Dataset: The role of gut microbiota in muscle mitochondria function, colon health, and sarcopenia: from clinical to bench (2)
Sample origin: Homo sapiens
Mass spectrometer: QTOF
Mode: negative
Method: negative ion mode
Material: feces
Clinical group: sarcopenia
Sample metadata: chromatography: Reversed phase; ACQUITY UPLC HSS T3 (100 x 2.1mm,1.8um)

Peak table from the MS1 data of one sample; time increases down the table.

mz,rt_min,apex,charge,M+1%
178.951,1.38,3.3e2,-,-
281.248,1.38,3.1e2,-,-
151.887,1.38,2.6e2,-,-
129.056,1.38,3.3e2,-,-
247.840,1.38,2.8e2,-,-
124.891,1.39,3.5e2,-,-
193.816,1.41,3.5e2,-,-
139.873,1.41,2.9e2,-,-
103.040,1.42,9.3e2,-,-
216.909,1.42,3.0e2,-,-
201.026,1.42,2.5e2,-,-
125.036,1.43,6.1e2,-,-
144.066,1.43,4.3e2,-,-
121.923,1.43,3.4e2,-,-
202.072,1.43,1.0e3,-,-
114.056,1.43,8.4e2,-,-
135.031,1.44,6.6e2,-,-
186.856,1.44,4.5e2,-,-
141.017,1.44,3.9e2,-,-
145.862,1.45,4.6e2,-,-
115.041,1.46,5.2e2,-,-
245.868,1.46,3.1e2,-,-
157.863,1.47,3.9e2,-,-
145.051,1.47,3.8e2,-,-
321.904,1.47,2.9e2,-,-
153.041,1.48,4.1e2,-,-
319.908,1.48,3.5e2,-,-
495.169,1.48,6.1e2,-,-
195.933,1.48,4.8e2,-,-
468.150,1.48,3.8e2,-,-
222.952,1.50,5.3e2,-,-
378.917,1.50,4.5e2,-,-
167.908,1.50,3.6e2,-,-
181.839,1.50,3.6e2,-,-
309.108,1.51,4.1e2,-,-
255.135,1.51,3.9e2,-,-
384.934,1.51,3.4e2,-,-
185.875,1.51,3.0e2,-,-
59.015,1.51,2.9e2,-,-
186.883,1.52,3.8e2,-,-
1036.992,1.52,2.5e2,-,-
194.928,1.53,1.2e3,-,-
108.045,1.53,3.2e2,-,-
299.952,1.53,3.0e2,-,-
119.947,1.53,2.6e2,-,-
263.975,1.53,7.8e2,-,-
277.904,1.53,7.6e2,-,-
241.928,1.53,7.2e2,-,-
217.862,1.53,3.8e2,-,-
242.905,1.53,3.3e2,-,-
271.939,1.54,9.1e2,-,-
331.960,1.54,8.3e2,-,-
255.858,1.54,7.3e2,-,-
295.983,1.54,4.6e2,-,-
309.912,1.54,4.3e2,-,-
273.936,1.54,3.8e2,-,-
254.860,1.54,3.0e2,-,-
307.915,1.55,6.4e2,-,-
333.957,1.55,3.6e2,-,-
356.004,1.55,3.5e2,-,-
241.900,1.55,3.4e2,-,-
138.056,1.56,8.0e2,-,-
219.881,1.56,5.4e2,-,-
182.897,1.56,5.1e2,-,-
156.067,1.56,4.2e2,-,-
151.026,1.56,3.8e2,-,-
655.220,1.56,3.2e2,-,-
278.882,1.56,2.9e2,-,-
283.068,1.57,9.5e2,-,-
275.907,1.57,8.8e2,-,-
202.861,1.57,8.6e2,-,-
197.923,1.57,3.6e2,-,-
167.882,1.58,3.5e2,-,-
345.176,1.58,3.4e2,-,-
393.892,1.58,4.3e2,-,-
243.146,1.58,3.4e2,-,-
245.868,1.58,3.0e2,-,-
192.958,1.59,6.6e2,-,-
188.093,1.59,4.3e2,-,-
197.032,1.59,4.1e2,-,-
119.947,1.59,3.3e2,-,-
181.037,1.60,1.1e3,-,-
160.810,1.60,3.8e2,-,-
129.056,1.60,3.5e2,-,-
254.949,1.60,3.2e2,-,-
201.889,1.61,8.6e2,-,-
130.944,1.61,5.1e2,-,-
170.884,1.62,6.0e2,-,-
146.939,1.62,3.3e2,-,-
177.022,1.62,3.1e2,-,-
181.839,1.64,3.6e2,-,-
149.917,1.64,3.1e2,-,-
223.848,1.66,8.5e2,-,-
655.220,1.66,2.8e2,-,-
180.831,1.66,2.7e2,-,-
168.887,1.67,1.1e3,-,-
245.895,1.67,4.4e2,-,-
258.145,1.68,6.7e2,-,-
185.876,1.68,4.0e2,-,-
151.887,1.68,3.6e2,-,-
247.840,1.68,2.6e2,-,-
178.834,1.68,1.0e3,-,-
244.130,1.68,9.1e2,-,-
281.247,1.68,3.4e2,-,-
157.863,1.68,3.4e2,-,-
210.900,1.69,4.7e2,-,-
232.975,1.69,4.3e2,-,-
193.816,1.69,3.8e2,-,-
197.764,1.69,3.2e2,-,-
198.907,1.70,3.5e2,-,-
59.015,1.70,3.4e2,-,-
144.067,1.71,7.4e2,-,-
113.025,1.71,3.5e2,-,-
387.140,1.71,3.4e2,-,-
121.922,1.71,2.7e2,-,-
255.899,1.72,5.4e2,-,-
88.041,1.72,4.7e2,-,-
243.897,1.73,5.9e2,-,-
291.877,1.73,5.2e2,-,-
257.897,1.73,3.8e2,-,-
250.982,1.73,3.4e2,-,-
134.047,1.73,3.1e2,-,-
393.892,1.73,2.9e2,-,-
293.873,1.73,4.8e2,-,-
241.920,1.74,3.8e2,-,-
140.035,1.75,6.8e2,-,-
291.988,1.75,5.8e2,-,-
186.883,1.76,3.1e2,-,-
180.831,1.76,2.8e2,-,-
243.899,1.77,6.6e2,-,-
328.086,1.77,5.2e2,-,-
267.937,1.77,3.3e2,-,-
220.849,1.77,2.5e2,-,-
115.040,1.78,3.9e2,-,-
201.835,1.78,3.8e2,-,-
124.891,1.78,4.4e2,-,-
149.917,1.79,4.1e2,-,-
121.923,1.79,2.9e2,-,-
103.056,1.80,8.4e2,-,-
322.060,1.80,4.6e2,-,-
123.902,1.80,4.4e2,-,-
290.934,1.80,3.6e2,-,-
367.001,1.80,3.5e2,-,-
284.021,1.81,1.0e3,-,-
222.031,1.81,9.7e2,-,-
249.049,1.81,9.5e2,-,-
254.975,1.81,8.8e2,-,-
579.145,1.81,8.4e2,-,-
230.013,1.81,8.1e2,-,-
324.913,1.81,7.7e2,-,-
351.132,1.81,7.6e2,-,-
246.075,1.81,6.6e2,-,-
326.909,1.81,6.2e2,-,-
300.991,1.81,5.3e2,-,-
288.936,1.81,5.0e2,-,-
472.055,1.81,4.8e2,-,-
202.071,1.81,4.5e2,-,-
315.956,1.81,3.9e2,-,-
328.009,1.81,3.5e2,-,-
298.016,1.81,2.6e2,-,-
480.029,1.82,7.4e2,-,-
143.071,1.82,6.2e2,-,-
337.025,1.82,4.1e2,-,-
267.942,1.82,2.6e2,-,-
325.035,1.82,3.6e2,-,-
279.019,1.83,4.8e2,-,-
167.909,1.83,3.7e2,-,-
175.061,1.86,2.8e2,-,-
304.078,1.87,8.6e2,-,-
389.990,1.87,4.4e2,-,-
193.816,1.87,3.6e2,-,-
117.056,1.87,1.1e3,-,-
301.104,1.87,9.5e2,-,-
254.948,1.87,2.6e2,-,-
279.056,1.88,1.0e3,-,-
241.920,1.88,4.5e2,-,-
360.177,1.88,3.4e2,-,-
147.067,1.89,4.8e2,-,-
243.916,1.89,3.5e2,-,-
149.917,1.89,2.9e2,-,-
346.161,1.92,3.1e2,-,-
595.139,1.92,3.6e2,-,-
119.947,1.92,2.5e2,-,-
570.133,1.93,6.0e2,-,-
279.135,1.93,5.0e2,-,-
286.002,1.94,4.9e2,-,-
288.155,1.94,4.5e2,-,-
393.893,1.94,2.9e2,-,-
240.051,1.95,4.5e2,-,-
185.875,1.95,3.4e2,-,-
232.975,1.97,3.8e2,-,-
302.136,1.97,3.6e2,-,-
563.150,1.97,9.0e2,-,-
357.076,1.97,8.9e2,-,-
165.913,1.98,7.6e2,-,-
227.103,1.98,4.3e2,-,-
186.856,1.98,3.5e2,-,-
97.961,1.99,3.6e2,-,-
258.146,1.99,3.1e2,-,-
180.831,1.99,2.6e2,-,-
277.119,2.01,1.1e3,-,-
176.837,2.01,1.0e3,-,-
161.082,2.01,7.3e2,-,-
188.036,2.01,6.0e2,-,-
158.082,2.02,7.0e2,-,-
225.089,2.02,6.8e2,-,-
293.873,2.02,4.6e2,-,-
255.899,2.03,5.3e2,-,-
113.025,2.03,4.6e2,-,-
291.877,2.03,4.2e2,-,-
227.904,2.03,3.8e2,-,-
257.897,2.03,3.5e2,-,-
330.166,2.04,8.0e2,-,-
344.965,2.05,7.6e2,-,-
281.099,2.05,6.8e2,-,-
271.015,2.05,6.4e2,-,-
303.081,2.05,6.0e2,-,-
308.988,2.05,4.1e2,-,-
380.941,2.06,9.0e2,-,-
378.943,2.06,8.5e2,-,-
88.041,2.06,7.2e2,-,-
338.052,2.07,4.9e2,-,-
254.079,2.07,4.1e2,-,-
393.894,2.07,3.6e2,-,-
346.161,2.07,9.6e2,-,-
158.847,2.08,4.5e2,-,-
210.900,2.09,4.2e2,-,-
121.923,2.10,3.7e2,-,-
214.880,2.11,4.0e2,-,-
119.948,2.11,3.1e2,-,-
328.085,2.12,3.7e2,-,-
139.874,2.12,2.6e2,-,-
227.103,2.12,9.9e2,-,-
130.088,2.13,4.2e2,-,-
269.067,2.14,1.2e3,-,-
150.056,2.14,5.6e2,-,-
285.055,2.14,3.9e2,-,-
198.907,2.14,3.8e2,-,-
305.043,2.14,3.2e2,-,-
373.172,2.15,5.0e2,-,-
166.866,2.15,2.9e2,-,-
115.041,2.16,3.3e2,-,-
189.858,2.17,4.6e2,-,-
243.917,2.17,4.3e2,-,-
203.832,2.17,2.9e2,-,-
243.897,2.17,7.1e2,-,-
281.248,2.17,2.9e2,-,-
220.847,2.17,2.8e2,-,-
216.088,2.18,6.0e2,-,-
221.093,2.18,5.6e2,-,-
269.113,2.18,3.9e2,-,-
745.334,2.19,3.9e2,-,-
119.037,2.19,3.0e2,-,-
236.056,2.20,4.7e2,-,-
267.940,2.20,2.7e2,-,-
189.077,2.21,5.6e2,-,-
415.182,2.22,4.4e2,-,-
393.894,2.22,3.9e2,-,-
142.033,2.24,7.5e2,-,-
186.023,2.24,6.5e2,-,-
176.038,2.24,4.5e2,-,-
124.891,2.24,3.8e2,-,-
265.119,2.25,4.4e2,-,-
344.182,2.26,7.0e2,-,-
471.209,2.26,4.9e2,-,-
235.109,2.26,4.0e2,-,-
143.071,2.26,2.8e2,-,-
162.056,2.27,5.3e2,-,-
159.032,2.27,3.9e2,-,-
178.051,2.27,9.3e2,-,-
251.030,2.27,4.7e2,-,-
285.947,2.27,4.1e2,-,-
360.141,2.28,6.9e2,-,-
388.172,2.28,4.7e2,-,-
342.130,2.28,3.4e2,-,-
302.136,2.28,3.2e2,-,-
257.162,2.29,6.7e2,-,-
545.128,2.30,8.8e2,-,-
254.067,2.30,8.5e2,-,-
138.056,2.30,4.2e2,-,-
99.009,2.31,5.0e2,-,-
267.098,2.32,6.9e2,-,-
224.827,2.32,6.5e2,-,-
99.045,2.32,2.8e2,-,-
195.052,2.32,9.9e2,-,-
453.198,2.32,7.6e2,-,-
124.041,2.32,5.3e2,-,-
316.151,2.33,8.2e2,-,-
180.067,2.33,6.7e2,-,-
326.135,2.33,5.1e2,-,-
220.847,2.33,3.2e2,-,-
216.124,2.36,9.2e2,-,-
374.156,2.36,5.4e2,-,-
388.170,2.36,7.4e2,-,-
149.028,2.37,5.8e2,-,-
323.031,2.37,3.7e2,-,-
116.051,2.38,8.3e2,-,-
158.061,2.39,6.5e2,-,-
271.912,2.40,5.7e2,-,-
115.041,2.40,3.4e2,-,-
269.915,2.41,1.1e3,-,-
305.891,2.41,8.6e2,-,-
307.889,2.41,8.1e2,-,-
138.056,2.41,5.7e2,-,-
167.033,2.41,5.5e2,-,-
81.035,2.41,4.7e2,-,-
124.891,2.41,2.6e2,-,-
131.071,2.42,1.1e3,-,-
279.099,2.43,7.4e2,-,-
254.949,2.43,3.0e2,-,-
189.076,2.45,5.7e2,-,-
187.061,2.45,4.1e2,-,-
429.907,2.46,4.4e2,-,-
220.847,2.46,3.4e2,-,-
539.245,2.46,3.1e2,-,-
450.144,2.46,3.6e2,-,-
343.116,2.47,1.2e3,-,-
367.161,2.47,6.1e2,-,-
379.092,2.47,4.4e2,-,-
88.041,2.47,4.2e2,-,-
247.108,2.48,1.1e3,-,-
186.856,2.48,4.0e2,-,-
284.125,2.49,5.5e2,-,-
99.045,2.49,3.5e2,-,-
373.172,2.50,8.2e2,-,-
181.050,2.50,4.5e2,-,-
255.936,2.50,4.5e2,-,-
360.141,2.51,6.3e2,-,-
193.816,2.51,3.9e2,-,-
214.880,2.51,3.7e2,-,-
185.875,2.51,2.9e2,-,-
222.077,2.51,8.6e2,-,-
293.150,2.51,4.8e2,-,-
342.101,2.51,3.7e2,-,-
101.061,2.52,7.2e2,-,-
232.975,2.52,3.4e2,-,-
188.036,2.54,1.0e3,-,-
97.960,2.54,4.3e2,-,-
115.040,2.54,3.2e2,-,-
453.197,2.55,8.6e2,-,-
210.900,2.55,3.5e2,-,-
254.949,2.55,3.3e2,-,-
124.892,2.55,2.3e2,-,-
229.118,2.56,4.1e2,-,-
139.873,2.56,2.9e2,-,-
263.140,2.56,7.3e2,-,-
227.904,2.56,4.1e2,-,-
186.883,2.56,3.4e2,-,-
201.025,2.57,3.2e2,-,-
198.907,2.60,4.5e2,-,-
145.862,2.61,4.4e2,-,-
189.076,2.61,4.3e2,-,-
459.208,2.61,3.1e2,-,-
177.845,2.62,8.8e2,-,-
342.101,2.62,5.3e2,-,-
217.863,2.63,3.2e2,-,-
124.891,2.63,3.1e2,-,-
222.831,2.65,7.0e2,-,-
241.072,2.65,5.0e2,-,-
181.839,2.65,4.1e2,-,-
194.956,2.65,2.9e2,-,-
403.171,2.66,7.1e2,-,-
185.082,2.66,2.8e2,-,-
363.940,2.66,2.8e2,-,-
286.002,2.66,7.7e2,-,-
97.961,2.67,3.8e2,-,-
254.949,2.67,3.4e2,-,-
217.853,2.67,3.2e2,-,-
201.025,2.67,2.9e2,-,-
227.103,2.68,6.7e2,-,-
119.947,2.68,3.9e2,-,-
325.007,2.69,1.1e3,-,-
319.925,2.69,9.3e2,-,-
167.071,2.69,5.6e2,-,-
317.928,2.70,1.1e3,-,-
399.151,2.70,4.5e2,-,-
458.262,2.71,4.1e2,-,-
145.051,2.71,4.4e2,-,-
113.989,2.73,2.8e2,-,-
203.092,2.75,3.1e2,-,-
186.856,2.75,2.9e2,-,-
263.140,2.76,4.0e2,-,-
281.247,2.76,2.9e2,-,-
187.098,2.77,5.3e2,-,-
419.104,2.77,3.7e2,-,-
185.082,2.77,3.4e2,-,-
285.946,2.78,4.6e2,-,-
342.131,2.78,3.5e2,-,-
983.990,2.78,2.8e2,-,-
194.956,2.78,2.7e2,-,-
226.035,2.79,4.9e2,-,-
342.166,2.79,4.1e2,-,-
210.900,2.79,2.9e2,-,-
341.890,2.80,3.3e2,-,-
217.863,2.81,2.6e2,-,-
343.198,2.81,5.2e2,-,-
276.055,2.81,4.1e2,-,-
145.051,2.83,1.2e3,-,-
486.255,2.83,6.2e2,-,-
101.061,2.83,6.0e2,-,-
